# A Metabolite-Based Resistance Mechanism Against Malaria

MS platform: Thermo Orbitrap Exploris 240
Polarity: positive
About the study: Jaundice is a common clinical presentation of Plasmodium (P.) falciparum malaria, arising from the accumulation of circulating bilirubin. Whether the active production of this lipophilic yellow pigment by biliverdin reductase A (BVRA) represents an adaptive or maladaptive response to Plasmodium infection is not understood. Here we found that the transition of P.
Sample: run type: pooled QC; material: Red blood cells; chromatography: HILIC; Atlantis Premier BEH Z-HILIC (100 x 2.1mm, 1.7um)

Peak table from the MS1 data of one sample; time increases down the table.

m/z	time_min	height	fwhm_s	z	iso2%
842.8875	14.93	1.6e5	18	-	-
894.4676	14.93	1.4e5	6	-	-
889.1176	14.93	1.4e5	7	-	-
844.9406	14.93	1.3e5	18	-	-
98.9679	14.93	6.7e4	22	-	-
846.6630	14.95	2.3e5	5	-	-
887.4072	14.95	1.2e5	15	-	-
885.5243	14.95	1.2e5	7	-	-
838.3864	14.95	1.1e5	27	-	-
721.0009	14.95	1.1e5	6	-	-
793.1041	14.95	9.6e4	9	-	-
794.0509	14.95	9.5e4	6	-	-
849.3323	14.95	8.9e4	6	-	-
757.7016	14.97	1.5e5	11	-	-
794.2094	14.97	1.3e5	13	-	-
886.2921	14.97	1.0e5	8	-	-
61.0395	14.97	7.7e4	129	-	-
842.3879	14.98	3.3e5	7	-	-
759.6010	14.98	1.6e5	32	-	-
837.3317	14.98	1.5e5	16	-	-
759.6514	14.98	1.4e5	25	-	-
888.5271	14.98	1.1e5	10	-	-
758.0511	14.98	8.9e4	6	-	-
839.7761	14.98	8.6e4	5	-	-
798.3682	15.00	1.4e5	6	-	-
779.5171	15.00	1.4e5	52	-	-
858.0577	15.00	1.1e5	8	-	-
287.0803	15.00	7.5e4	74	-	-
795.8407	15.00	6.8e4	9	-	-
802.3658	15.01	1.6e5	7	-	-
723.3826	15.01	1.5e5	14	-	-
839.1639	15.01	1.4e5	6	3	-
891.4705	15.01	1.3e5	6	-	-
793.3679	15.01	1.1e5	7	-	-
756.6007	15.01	1.0e5	18	-	-
886.3509	15.01	9.6e4	17	-	-
395.1223	15.01	7.8e4	5	-	-
843.9435	15.03	2.2e5	17	-	-
793.2072	15.03	1.7e5	9	-	-
888.9398	15.03	1.6e5	13	-	-
813.0053	15.03	1.5e5	5	-	-
843.2189	15.03	1.2e5	8	-	-
887.5267	15.03	1.0e5	11	-	-
848.9400	15.03	9.7e4	8	-	-
802.6296	15.03	8.2e4	16	-	-
797.7362	15.04	1.9e5	5	-	-
796.5266	15.04	1.7e5	15	-	-
888.4084	15.04	1.7e5	31	-	-
723.1443	15.04	1.1e5	6	-	-
796.5783	15.06	1.6e5	6	-	-
840.1089	15.06	1.5e5	6	-	-
893.6431	15.06	1.3e5	8	-	-
890.2917	15.06	1.1e5	9	-	-
797.9997	15.07	1.9e5	15	-	-
839.4422	15.07	1.6e5	26	-	-
843.0552	15.07	1.4e5	8	-	-
843.1635	15.07	1.4e5	6	-	-
885.4651	15.07	1.4e5	6	-	-
894.2891	15.07	9.0e4	7	-	-
857.7699	15.07	8.9e4	9	-	-
884.9948	15.07	7.8e4	8	-	-
759.4514	15.09	3.4e5	15	-	-
891.8813	15.09	2.8e5	7	-	-
798.1047	15.09	2.1e5	4	-	-
796.6307	15.09	1.7e5	17	-	-
892.2330	15.09	1.7e5	26	-	-
795.1030	15.09	1.5e5	17	-	-
844.9945	15.09	1.3e5	7	-	-
754.9485	15.09	1.1e5	9	-	-
848.2165	15.09	1.1e5	12	-	-
887.1121	15.09	1.0e5	12	-	-
794.5774	15.09	9.9e4	5	-	-
849.9391	15.09	8.7e4	11	-	-
885.6868	15.09	8.5e4	5	-	-
805.8455	15.09	7.8e4	11	-	-
797.8940	15.10	3.4e5	10	-	-
798.5256	15.10	2.4e5	15	-	-
839.8320	15.10	2.4e5	18	-	-
759.7016	15.10	2.3e5	12	-	-
893.7603	15.10	1.9e5	16	-	-
721.0488	15.10	1.7e5	17	-	-
896.2878	15.10	1.3e5	14	-	-
795.2100	15.10	1.1e5	9	-	-
838.3806	15.10	1.0e5	7	-	-
800.3130	15.10	9.6e4	8	-	-
350.0148	15.10	9.2e4	8	-	-
847.2179	15.10	8.4e4	9	-	-
839.6652	15.12	1.7e5	18	3	-
813.2148	15.12	1.6e5	10	-	-
858.3374	15.12	1.3e5	23	-	-
762.3966	15.12	1.3e5	17	-	-
836.9961	15.12	1.2e5	7	-	-
850.6140	15.12	1.1e5	29	-	-
797.6836	15.13	1.4e5	8	-	-
795.7367	15.13	1.1e5	8	-	-
837.8309	15.13	1.1e5	6	2	-
840.2770	15.15	4.2e5	14	-	-
893.8769	15.15	2.3e5	47	-	-
756.5497	15.15	2.2e5	5	-	-
850.1679	15.15	2.0e5	9	-	-
850.5594	15.15	1.7e5	27	-	-
802.4721	15.15	1.5e5	17	-	-
795.9456	15.15	1.3e5	17	-	-
319.0717	15.15	1.3e5	38	-	-
794.3656	15.15	1.3e5	9	-	-
137.0455	15.15	8.0e4	7	-	-
845.5530	15.15	7.4e4	7	-	-
756.3998	15.17	3.1e5	20	-	-
842.6107	15.17	2.6e5	11	-	-
798.5790	15.17	2.3e5	15	-	-
756.4493	15.17	1.5e5	17	-	-
887.5827	15.17	1.2e5	8	-	-
755.2997	15.17	1.1e5	8	-	-
837.7210	15.17	8.7e4	7	-	-
760.0468	15.17	8.4e4	5	-	-
891.6459	15.18	2.0e5	5	-	-
793.1027	15.18	1.4e5	11	-	-
850.1136	15.18	1.3e5	7	3	-
889.2916	15.18	1.2e5	6	-	-
758.1012	15.18	1.1e5	8	-	-
760.2475	15.18	1.1e5	10	-	-
845.7173	15.18	1.1e5	5	-	-
797.8938	15.20	2.6e5	3	-	-
892.8208	15.20	2.0e5	16	-	-
837.9972	15.20	1.9e5	36	-	-
888.8795	15.20	1.9e5	7	-	-
723.2398	15.20	1.7e5	28	-	-
779.4263	15.20	1.5e5	15	-	-
813.2682	15.20	1.3e5	11	-	-
800.6809	15.20	9.9e4	8	-	-
721.5257	15.21	2.8e5	16	-	-
844.6616	15.21	2.8e5	22	-	-
779.7904	15.21	2.0e5	13	-	-
893.6426	15.21	1.7e5	7	-	-
838.6090	15.21	1.6e5	21	-	-
844.7753	15.21	1.6e5	30	-	-
886.4657	15.21	1.5e5	14	-	-
794.1549	15.21	1.4e5	14	-	-
840.0546	15.21	1.3e5	20	-	-
756.6497	15.21	1.3e5	8	-	-
762.3478	15.21	1.2e5	7	-	-
779.3359	15.21	9.2e4	8	-	-
888.6452	15.21	8.2e4	5	-	-
88.5855	15.21	8.0e4	12	-	-
843.4989	15.23	4.9e5	5	-	-
893.1745	15.23	4.0e5	7	-	-
850.0561	15.23	2.4e5	26	-	-
758.5500	15.23	2.3e5	7	-	-
795.4729	15.23	2.0e5	17	-	-
888.9395	15.23	2.0e5	5	-	-
798.9470	15.23	1.9e5	17	-	-
892.2939	15.23	1.8e5	10	-	-
837.2191	15.23	1.8e5	12	-	-
839.3873	15.23	1.6e5	14	-	-
765.4035	15.23	1.4e5	10	-	-
210.1095	15.23	1.1e5	70	-	-
847.0526	15.24	3.4e5	6	-	-
840.1088	15.24	1.7e5	11	-	-
894.5275	15.24	9.7e4	4	-	-
848.1077	15.24	9.3e4	8	-	-
251.1849	15.24	7.4e4	9	-	-
849.9976	15.26	1.1e5	11	-	-
837.8866	15.27	1.7e5	6	-	-
837.1091	15.27	1.7e5	14	3	-
839.4423	15.27	1.5e5	6	-	-
889.1745	15.27	1.4e5	18	-	-
840.2757	15.29	4.1e5	5	-	-
796.3693	15.29	4.0e5	13	-	-
839.4966	15.29	1.8e5	8	-	-
765.5045	15.29	1.8e5	11	-	-
793.9973	15.29	1.8e5	5	-	-
843.0547	15.29	1.7e5	9	-	-
857.7674	15.29	1.6e5	6	-	-
846.1078	15.29	1.6e5	12	-	-
756.9498	15.29	1.5e5	16	-	-
897.8183	15.29	1.4e5	7	-	-
758.3501	15.29	1.3e5	14	-	-
896.8779	15.29	1.3e5	16	-	-
895.3480	15.29	1.2e5	8	-	-
759.2504	15.30	2.5e5	5	-	-
798.4739	15.30	2.4e5	16	-	-
843.9988	15.30	2.3e5	23	-	-
885.4644	15.30	2.1e5	19	-	-
894.2305	15.30	2.0e5	14	-	-
844.8291	15.30	1.9e5	14	-	-
837.1623	15.30	1.8e5	12	-	-
896.3472	15.30	1.7e5	10	-	-
895.6416	15.30	1.5e5	8	-	-
758.4002	15.30	1.5e5	15	-	-
839.8853	15.30	1.3e5	5	-	-
857.8683	15.30	1.0e5	15	-	-
842.7204	15.32	3.5e5	5	-	-
893.8182	15.32	3.5e5	11	-	-
795.0519	15.32	3.2e5	6	-	-
723.3357	15.32	2.5e5	18	-	-
838.4416	15.32	2.4e5	13	-	-
799.9432	15.32	2.3e5	23	-	-
858.2811	15.32	2.1e5	7	-	-
802.3656	15.32	2.0e5	11	-	-
888.8805	15.32	1.9e5	10	-	-
688.5471	15.32	1.8e5	15	-	-
754.9479	15.32	1.7e5	6	-	-
589.0432	15.32	1.6e5	9	-	-
755.0493	15.32	1.6e5	7	-	-
844.8849	15.32	1.6e5	15	-	-
842.9983	15.32	1.5e5	16	-	-
584.0878	15.33	5.6e5	10	1	-
798.3684	15.33	3.7e5	12	-	-
405.0087	15.33	3.5e5	9	-	-
887.4669	15.33	1.9e5	40	-	-
857.1669	15.33	1.8e5	47	-	-
757.7496	15.33	1.4e5	15	-	-
845.9970	15.35	2.4e5	10	-	-
758.2008	15.35	1.9e5	6	-	-
422.0353	15.35	1.6e5	8	-	-
798.8920	15.35	1.4e5	8	-	-
843.3863	15.36	3.0e5	14	-	-
759.3008	15.38	4.7e5	15	-	-
887.2300	15.38	2.5e5	12	-	-
802.2072	15.38	2.4e5	16	-	-
839.1657	15.38	1.8e5	16	-	-
721.5253	15.38	1.4e5	5	-	-
185.9830	15.39	3.2e5	109	-	-
844.7190	15.39	2.3e5	16	-	-
843.2187	15.39	2.1e5	10	-	-
805.7402	15.39	2.1e5	27	-	-
796.6837	15.39	2.0e5	18	-	-
793.8924	15.39	1.9e5	39	-	-
844.9414	15.39	1.9e5	15	-	-
886.3476	15.39	1.3e5	10	-	-
848.0513	15.39	1.1e5	10	-	-
210.1095	15.39	1.0e5	8	-	-
759.4510	15.41	4.9e5	9	-	-
721.0959	15.41	2.9e5	6	-	-
793.2583	15.41	2.5e5	8	-	-
800.3654	15.41	1.9e5	32	-	-
885.4058	15.41	1.9e5	8	-	-
838.4970	15.41	1.8e5	21	-	-
754.3985	15.41	1.4e5	5	-	-
837.8291	15.41	1.3e5	8	-	-
797.5274	15.42	3.6e5	19	-	-
838.3290	15.42	2.8e5	12	1	-
759.6016	15.42	2.8e5	15	-	-
889.0560	15.42	2.5e5	11	-	-
888.8207	15.42	2.4e5	6	-	-
795.4730	15.42	1.8e5	16	-	-
893.5285	15.42	1.6e5	28	-	-
887.6991	15.42	1.6e5	10	-	-
758.5998	15.42	1.6e5	6	-	-
837.1626	15.42	1.5e5	6	-	-
795.9465	15.42	1.5e5	10	-	-
794.2611	15.44	2.9e5	5	-	-
800.2600	15.44	2.9e5	9	-	-
794.1009	15.44	2.5e5	6	-	-
798.5776	15.44	1.6e5	11	-	-
754.9988	15.44	1.1e5	7	-	-
804.7356	15.44	1.1e5	10	-	-
893.1155	15.46	5.4e5	4	-	-
837.2749	15.46	3.1e5	21	-	-
850.2245	15.46	2.5e5	15	-	-
888.5270	15.46	2.2e5	14	-	-
721.0483	15.46	2.2e5	10	-	-
723.3829	15.46	2.0e5	15	-	-
887.5852	15.46	2.0e5	7	-	-
757.9997	15.46	1.9e5	10	-	-
885.6864	15.46	1.8e5	7	-	-
890.1760	15.46	1.7e5	20	-	-
888.7632	15.46	1.7e5	11	-	-
795.3669	15.46	1.7e5	11	-	-
858.1149	15.46	1.6e5	12	-	-
758.7513	15.46	1.3e5	13	-	-
895.3477	15.46	9.3e4	8	-	-
757.6016	15.47	5.6e5	4	-	-
797.7896	15.47	2.5e5	9	-	-
756.4496	15.47	2.4e5	14	-	-
896.9384	15.47	1.8e5	6	-	-
800.6835	15.47	1.6e5	7	-	-
848.1612	15.47	1.1e5	7	-	-
887.1717	15.49	2.4e5	7	-	-
858.3928	15.49	2.3e5	21	-	-
838.5534	15.49	2.0e5	23	-	-
843.1097	15.49	1.6e5	10	-	-
805.8977	15.49	1.2e5	6	-	-
115.0863	15.49	8.3e4	6	-	-
844.2729	15.50	3.2e5	11	-	-
891.7052	15.50	2.8e5	27	-	-
813.2149	15.50	2.0e5	17	-	-
795.2090	15.50	1.9e5	6	-	-
889.4671	15.50	1.9e5	22	-	-
885.5212	15.50	1.8e5	7	-	-
892.4697	15.50	1.4e5	6	-	-
151.0961	15.50	9.8e4	11	-	-
847.1084	15.52	2.7e5	24	-	-
839.2783	15.52	2.1e5	25	-	-
795.1553	15.52	1.1e5	7	-	-
896.7601	15.53	2.2e5	13	-	-
802.4721	15.53	1.7e5	8	-	-
843.0540	15.53	1.3e5	10	-	-
800.2074	15.55	4.4e5	35	-	-
802.5237	15.55	2.3e5	26	-	-
892.7033	15.55	2.2e5	17	-	-
858.4485	15.55	2.2e5	14	-	-
801.8908	15.55	1.1e5	6	-	-
93.5068	15.55	1.0e5	8	-	-
799.7353	15.56	3.0e5	7	-	-
842.7775	15.56	2.8e5	21	-	-
886.4666	15.56	2.1e5	8	-	-
756.3492	15.56	2.0e5	13	-	-
837.3837	15.56	1.5e5	14	-	-
758.1507	15.56	1.5e5	15	-	-
885.4080	15.56	1.5e5	8	-	-
895.4065	15.56	1.1e5	7	-	-
125.9860	15.58	3.8e5	205	-	-
894.3474	15.58	3.6e5	4	-	-
887.5244	15.58	1.9e5	9	-	-
850.6694	15.58	1.7e5	7	-	-
842.9992	15.58	1.6e5	8	-	-
798.6843	15.58	1.5e5	7	-	-
850.6132	15.58	1.5e5	11	-	-
813.1610	15.59	3.3e5	8	-	-
798.8417	15.59	3.0e5	11	-	-
891.8811	15.59	2.9e5	10	-	-
887.4080	15.59	2.9e5	6	-	-
797.8420	15.59	2.7e5	33	-	-
837.1654	15.59	1.6e5	6	-	-
886.3488	15.59	1.6e5	6	-	-
888.8819	15.59	1.4e5	6	-	-
795.9460	15.59	1.2e5	6	-	-
794.4203	15.59	1.1e5	4	-	-
798.1574	15.61	3.3e5	23	-	-
847.5494	15.61	2.2e5	7	-	-
844.7739	15.61	2.2e5	13	1	-
846.0520	15.61	2.0e5	10	-	-
758.2000	15.61	1.6e5	6	-	-
899.0508	15.61	1.5e5	8	-	-
765.5041	15.61	1.4e5	6	-	-
754.4980	15.61	1.3e5	6	-	-
896.6430	15.62	3.9e5	16	-	-
846.6623	15.62	2.9e5	12	3	-
836.5536	15.62	2.8e5	5	2	-
889.5275	15.62	2.6e5	16	-	-
800.4189	15.62	2.5e5	12	-	-
896.8200	15.62	2.5e5	19	-	-
321.6997	15.62	2.1e5	9	-	-
792.2624	15.62	1.9e5	6	-	-
795.8941	15.62	1.5e5	6	-	-
800.1537	15.64	4.9e5	6	-	-
858.0585	15.64	2.7e5	6	-	-
891.5273	15.64	2.6e5	8	-	-
890.1169	15.64	2.6e5	42	-	-
795.2610	15.64	1.8e5	14	-	-
887.2310	15.64	1.7e5	12	-	-
836.3872	15.64	1.5e5	6	-	-
838.6085	15.65	3.0e5	12	-	-
298.1867	15.65	3.0e5	9	-	-
795.9994	15.65	2.9e5	27	-	-
758.6003	15.65	2.6e5	11	-	-
796.5256	15.65	2.5e5	14	-	-
857.1666	15.65	1.9e5	6	-	-
837.4417	15.65	1.8e5	19	-	-
893.6437	15.65	1.8e5	31	-	-
798.3157	15.67	4.6e5	9	-	-
893.4695	15.67	2.6e5	25	-	-
757.7021	15.67	2.6e5	5	-	-
756.4506	15.67	2.5e5	4	-	-
798.6319	15.67	2.2e5	14	-	-
759.9967	15.67	2.2e5	8	-	-
839.8302	15.67	2.1e5	11	-	-
802.6286	15.67	2.0e5	10	-	-
800.3139	15.67	2.0e5	13	-	-
839.2198	15.67	1.9e5	8	-	-
756.1988	15.67	1.7e5	12	-	-
722.2389	15.67	1.6e5	6	-	-
840.5541	15.69	6.0e5	6	-	-
842.8319	15.69	5.2e5	8	2	-
894.1125	15.69	4.9e5	8	-	-
723.2879	15.69	3.7e5	6	-	-
838.5536	15.69	2.8e5	15	-	-
794.0521	15.69	2.8e5	7	-	-
813.1091	15.69	2.0e5	10	-	-
759.1504	15.69	1.9e5	13	-	-
756.6499	15.69	1.3e5	10	-	-
800.0492	15.70	6.1e5	13	-	-
799.8914	15.70	3.6e5	14	-	-
813.2149	15.70	2.9e5	5	-	-
758.0501	15.70	2.5e5	9	-	-
894.4077	15.70	2.2e5	20	-	-
798.7375	15.70	2.2e5	9	-	-
795.4199	15.70	2.1e5	13	-	-
758.4512	15.70	2.1e5	5	-	-
839.9960	15.70	1.7e5	6	-	-
756.5994	15.70	1.5e5	6	-	-
759.5518	15.72	4.9e5	10	-	-
794.1550	15.72	3.3e5	12	1	-
891.3537	15.72	2.6e5	16	-	-
839.9417	15.72	2.3e5	13	-	-
838.3310	15.72	2.2e5	7	3	-
896.8790	15.72	1.9e5	9	-	-
839.2785	15.73	3.1e5	15	-	-
794.5767	15.73	3.1e5	15	-	-
